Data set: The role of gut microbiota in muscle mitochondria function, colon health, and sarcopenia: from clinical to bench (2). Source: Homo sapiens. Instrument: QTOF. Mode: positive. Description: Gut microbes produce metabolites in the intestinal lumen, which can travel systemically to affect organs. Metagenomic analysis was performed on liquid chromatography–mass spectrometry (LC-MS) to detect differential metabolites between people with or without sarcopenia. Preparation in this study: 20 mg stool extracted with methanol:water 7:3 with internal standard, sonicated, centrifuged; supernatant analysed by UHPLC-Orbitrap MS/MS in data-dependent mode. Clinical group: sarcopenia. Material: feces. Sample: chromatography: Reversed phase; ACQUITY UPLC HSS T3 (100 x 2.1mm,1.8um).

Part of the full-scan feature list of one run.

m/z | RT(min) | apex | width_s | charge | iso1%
773.5 | 7.58 | 2.0e4 | 2 | 1 | 32
751.5 | 7.58 | 3.8e3 | 2 | 1 | 37
414.2 | 7.58 | 2.8e3 | 4 | 1 | 31
286.1 | 7.63 | 2.4e3 | 3 | - | -
803.5 | 7.65 | 7.7e4 | 3 | 1 | 43
391.3 | 7.65 | 5.1e4 | 3 | 1 | 16
413.3 | 7.65 | 1.7e4 | 3 | 1 | 18
798.6 | 7.65 | 1.1e4 | 3 | 1 | 40
888.5 | 7.65 | 7.8e3 | 2 | 1 | 37
373.3 | 7.65 | 7.4e3 | 3 | 1 | 24
355.3 | 7.65 | 2.9e3 | 3 | 1 | 27
415.2 | 7.73 | 1.3e5 | 3 | 1 | 16
437.2 | 7.73 | 8.2e4 | 3 | 1 | 16
432.2 | 7.73 | 7.7e4 | 3 | 1 | 16
453.2 | 7.73 | 1.1e4 | 3 | 1 | 18
119.1 | 7.73 | 6.6e3 | 4 | 1 | 9
851.4 | 7.73 | 4.1e3 | 3 | 1 | 42
281.1 | 7.73 | 3.0e3 | 3 | 1 | 17
135.1 | 7.73 | 2.4e3 | 3 | - | -
99.0 | 7.77 | 7.8e3 | 38 | - | -
379.3 | 7.88 | 3.3e3 | 4 | 1 | 18
391.2 | 7.91 | 3.1e3 | 3 | 1 | 21
415.2 | 7.96 | 1.0e4 | 3 | 1 | 18
437.2 | 7.96 | 4.4e3 | 3 | 1 | 24
440.3 | 7.99 | 3.2e3 | 4 | 1 | 19
435.3 | 8.01 | 1.6e4 | 4 | 1 | 17
430.3 | 8.01 | 5.0e3 | 5 | 1 | 21
451.3 | 8.07 | 2.6e3 | 4 | - | -
99.0 | 8.09 | 7.1e3 | 6 | - | -
437.2 | 8.09 | 2.8e3 | 3 | 1 | 20
312.2 | 8.10 | 1.5e4 | 3 | 1 | 16
415.2 | 8.10 | 4.8e3 | 3 | 1 | 20
377.3 | 8.12 | 1.6e4 | 4 | 1 | 15
319.3 | 8.12 | 2.9e3 | 5 | 1 | 24
301.3 | 8.12 | 2.8e3 | 5 | - | -
440.3 | 8.15 | 1.6e4 | 3 | 1 | 14
462.3 | 8.15 | 3.7e3 | 3 | 1 | 20
330.3 | 8.19 | 1.7e4 | 4 | 1 | 17
435.3 | 8.19 | 1.2e4 | 3 | - | -
374.4 | 8.23 | 7.3e3 | 4 | 1 | 20
451.3 | 8.25 | 1.9e4 | 3 | 1 | 16
446.3 | 8.26 | 1.4e4 | 3 | 1 | 18
999.5 | 8.27 | 4.6e3 | 3 | 1 | 48
865.5 | 8.29 | 2.7e3 | 3 | 1 | 47
785.6 | 8.30 | 1.2e5 | 3 | 1 | 42
807.6 | 8.30 | 8.6e4 | 3 | 1 | 40
357.3 | 8.30 | 1.7e4 | 3 | 1 | 20
431.3 | 8.30 | 3.3e3 | 3 | 1 | 23
415.3 | 8.30 | 3.1e3 | 3 | 1 | 26
892.5 | 8.30 | 2.6e3 | 3 | 1 | 50
436.3 | 8.32 | 4.7e3 | 3 | 1 | 20
317.2 | 8.35 | 2.9e3 | 2 | 1 | 27
420.3 | 8.36 | 8.2e3 | 4 | 1 | 39
438.4 | 8.36 | 4.2e3 | 4 | 1 | 42
419.3 | 8.36 | 3.0e3 | 4 | - | -
312.2 | 8.37 | 5.3e3 | 3 | 1 | 17
875.7 | 8.37 | 3.9e3 | 2 | - | -
876.7 | 8.37 | 3.6e3 | 3 | 1 | 31
316.2 | 8.39 | 5.4e3 | 3 | - | -
375.3 | 8.40 | 3.7e3 | 6 | 1 | 26
375.3 | 8.52 | 4.0e3 | 4 | 1 | 23
333.2 | 8.58 | 4.1e3 | 3 | 1 | 18
433.3 | 8.59 | 1.1e4 | 3 | 1 | 20
317.2 | 8.62 | 2.5e3 | 4 | 1 | 21
375.3 | 8.62 | 4.9e3 | 3 | 1 | 20
99.0 | 8.63 | 5.5e3 | 16 | - | -
223.2 | 8.64 | 2.2e4 | 3 | 1 | 12
333.2 | 8.67 | 2.5e3 | 3 | - | -
428.3 | 8.67 | 2.3e3 | 3 | 1 | 24
454.3 | 8.68 | 2.7e4 | 3 | 1 | 15
476.3 | 8.68 | 6.0e3 | 4 | 1 | 21
417.3 | 8.71 | 1.1e4 | 3 | 1 | 19
349.2 | 8.76 | 8.5e3 | 2 | 1 | 18
309.2 | 8.76 | 4.0e3 | 3 | 1 | 20
421.3 | 8.83 | 5.4e3 | 3 | 1 | 17
340.2 | 8.84 | 2.4e3 | 3 | 1 | 20
433.3 | 8.86 | 1.3e4 | 5 | 1 | 18
269.2 | 8.86 | 3.3e3 | 4 | 1 | 15
385.2 | 8.86 | 2.8e3 | 4 | 1 | 17
417.3 | 8.86 | 2.6e3 | 3 | 1 | 25
467.3 | 8.87 | 2.6e3 | 3 | 1 | 24
303.2 | 8.91 | 7.9e3 | 3 | 1 | 16
343.2 | 8.91 | 4.4e3 | 3 | 1 | 19
415.2 | 8.96 | 2.9e3 | 4 | 1 | 26
301.3 | 8.98 | 8.0e3 | 8 | 1 | 18
438.3 | 9.02 | 2.6e3 | 4 | 1 | 21
419.3 | 9.06 | 6.9e4 | 4 | 1 | 16
379.3 | 9.06 | 2.6e4 | 4 | 1 | 16
342.2 | 9.09 | 2.7e3 | 3 | - | -
185.1 | 9.09 | 2.6e3 | 81 | - | -
552.3 | 9.12 | 2.9e3 | 3 | - | -
553.3 | 9.12 | 2.8e3 | 3 | 1 | 29
433.3 | 9.14 | 2.8e3 | 3 | 1 | 24
435.3 | 9.16 | 1.2e4 | 4 | 1 | 18
227.1 | 9.24 | 4.4e3 | 81 | - | -
501.4 | 9.26 | 2.8e3 | 3 | 1 | 34
1080.6 | 9.27 | 2.8e3 | 3 | 1 | 51
464.3 | 9.31 | 5.1e3 | 4 | 1 | 20
317.2 | 9.32 | 1.0e4 | 5 | 1 | 16
417.3 | 9.33 | 1.9e4 | 5 | 1 | 17
395.3 | 9.33 | 5.8e3 | 5 | 1 | 20
344.2 | 9.42 | 7.6e3 | 3 | 1 | 19
417.3 | 9.43 | 1.6e4 | 4 | - | -
375.3 | 9.45 | 4.7e4 | 3 | 1 | 14
353.3 | 9.45 | 4.5e4 | 3 | 1 | 16
391.2 | 9.45 | 2.5e3 | 3 | 1 | 23
335.3 | 9.45 | 1.7e4 | 3 | 1 | 17
417.3 | 9.51 | 1.5e4 | 3 | - | -
395.3 | 9.51 | 3.2e3 | 3 | - | -
983.5 | 9.57 | 4.0e3 | 3 | 1 | 48
391.2 | 9.64 | 3.7e3 | 5 | 1 | 16
1062.6 | 9.65 | 2.3e4 | 3 | 1 | 51
1040.7 | 9.65 | 3.1e3 | 3 | 1 | 58
642.2 | 9.66 | 2.9e3 | 3 | 1 | 58
429.3 | 9.71 | 1.7e4 | 2 | 1 | 15
399.3 | 9.74 | 1.6e4 | 2 | 1 | 20
359.3 | 9.74 | 4.1e3 | 3 | 1 | 21
419.3 | 9.86 | 3.3e3 | 7 | 1 | 24
553.3 | 9.87 | 1.4e4 | 3 | 1 | 23
552.3 | 9.87 | 3.2e3 | 3 | - | -
351.2 | 9.91 | 3.6e3 | 3 | 1 | 20
311.3 | 9.92 | 5.8e3 | 4 | 1 | 21
553.3 | 9.97 | 3.9e4 | 3 | 1 | 23
552.3 | 9.97 | 6.2e3 | 3 | - | -
227.1 | 9.99 | 3.6e3 | 29 | 1 | 15
569.3 | 10.08 | 2.8e3 | 3 | 1 | 29
321.2 | 10.09 | 2.4e3 | 4 | 1 | 20
485.3 | 10.11 | 2.7e3 | 9 | - | -
384.3 | 10.12 | 2.4e3 | 3 | 1 | 21
445.3 | 10.15 | 2.8e3 | 11 | 1 | 29
468.4 | 10.16 | 2.4e3 | 7 | 1 | 21
323.3 | 10.28 | 2.6e3 | 3 | 1 | 21
321.3 | 10.45 | 5.9e3 | 4 | 1 | 16
361.3 | 10.45 | 3.4e3 | 3 | 1 | 19
550.3 | 10.47 | 4.3e4 | 3 | 1 | 41
383.4 | 10.57 | 2.5e3 | 3 | 1 | 23
614.5 | 10.64 | 2.7e3 | 9 | 1 | 30
570.5 | 10.67 | 4.3e3 | 8 | - | -
526.4 | 10.70 | 5.5e3 | 8 | 1 | 26
443.3 | 10.70 | 2.6e3 | 9 | - | -
538.4 | 10.73 | 5.0e3 | 14 | 1 | 26
482.4 | 10.73 | 5.4e3 | 8 | 1 | 24
438.4 | 10.75 | 4.4e3 | 8 | 1 | 24
367.3 | 10.78 | 1.0e4 | 4 | 1 | 17
389.3 | 10.78 | 5.3e3 | 4 | 1 | 22
394.4 | 10.78 | 2.5e3 | 8 | 1 | 24
349.3 | 10.78 | 3.7e3 | 4 | 1 | 17
401.3 | 10.84 | 3.3e4 | 3 | 1 | 16
551.3 | 10.84 | 7.5e3 | 3 | 1 | 25
301.3 | 10.84 | 6.1e3 | 7 | 1 | 18
600.4 | 10.88 | 2.6e3 | 3 | 1 | 42
654.3 | 10.97 | 2.8e3 | 2 | 1 | 27
282.3 | 11.03 | 6.7e3 | 3 | 1 | 16
549.2 | 11.04 | 5.1e3 | 3 | - | -
548.2 | 11.04 | 5.0e3 | 3 | - | -
551.3 | 11.13 | 9.6e3 | 3 | 1 | 21
550.3 | 11.14 | 8.2e3 | 4 | - | -
403.3 | 11.15 | 1.5e4 | 3 | 1 | 18
536.3 | 11.22 | 4.7e4 | 3 | 1 | 35
552.3 | 11.22 | 4.8e3 | 3 | - | -
608.3 | 11.22 | 3.6e3 | 4 | 1 | 34
553.3 | 11.22 | 3.3e3 | 3 | 1 | 27
535.3 | 11.23 | 4.6e3 | 3 | - | -
377.3 | 11.28 | 4.6e3 | 3 | 1 | 19
277.3 | 11.28 | 2.8e3 | 7 | 1 | 17
565.3 | 11.37 | 7.9e3 | 3 | 1 | 29
592.3 | 11.46 | 3.5e3 | 4 | - | -
593.3 | 11.46 | 3.6e4 | 3 | 1 | 25
427.4 | 11.53 | 2.0e4 | 3 | 1 | 22
445.4 | 11.53 | 4.6e3 | 3 | 1 | 25
485.4 | 11.54 | 9.3e3 | 3 | 1 | 21
621.4 | 11.57 | 3.1e3 | 4 | 1 | 33
338.3 | 11.57 | 2.5e3 | 6 | 1 | 23
445.3 | 11.74 | 6.0e3 | 4 | 1 | 19
440.3 | 11.75 | 4.0e3 | 4 | 1 | 22
535.3 | 12.01 | 3.3e4 | 4 | 1 | 26
227.1 | 12.07 | 3.6e3 | 4 | 1 | 12
104.1 | 12.09 | 6.9e3 | 3 | - | -
269.0 | 12.10 | 2.6e4 | 2 | 1 | 4
105.0 | 12.10 | 1.5e4 | 3 | - | -
187.0 | 12.10 | 7.5e3 | 3 | - | -
433.0 | 12.10 | 5.9e3 | 2 | - | -
351.0 | 12.10 | 5.4e3 | 2 | - | -
515.0 | 12.10 | 3.7e3 | 2 | - | -
285.0 | 12.10 | 6.1e3 | 2 | - | -
263.0 | 12.12 | 5.3e3 | 2 | - | -
99.0 | 12.12 | 4.2e3 | 1 | - | -
345.0 | 12.12 | 3.6e3 | 2 | - | -
241.0 | 12.14 | 5.8e3 | 3 | 1 | 14
181.0 | 12.14 | 5.7e3 | 16 | - | -
124.0 | 12.14 | 3.7e3 | 2 | - | -
323.0 | 12.14 | 2.8e3 | 2 | - | -
421.0 | 12.14 | 2.6e3 | 3 | - | -
339.0 | 12.15 | 1.1e4 | 8 | 1 | 6
497.0 | 12.16 | 3.9e3 | 5 | 1 | 13
257.0 | 12.17 | 6.8e4 | 4 | 1 | 3
99.0 | 12.17 | 4.6e4 | 8 | 1 | 2
415.0 | 12.17 | 2.0e4 | 3 | 1 | 6
140.0 | 12.17 | 1.1e4 | 9 | - | -
572.9 | 12.17 | 6.1e3 | 3 | 1 | 13
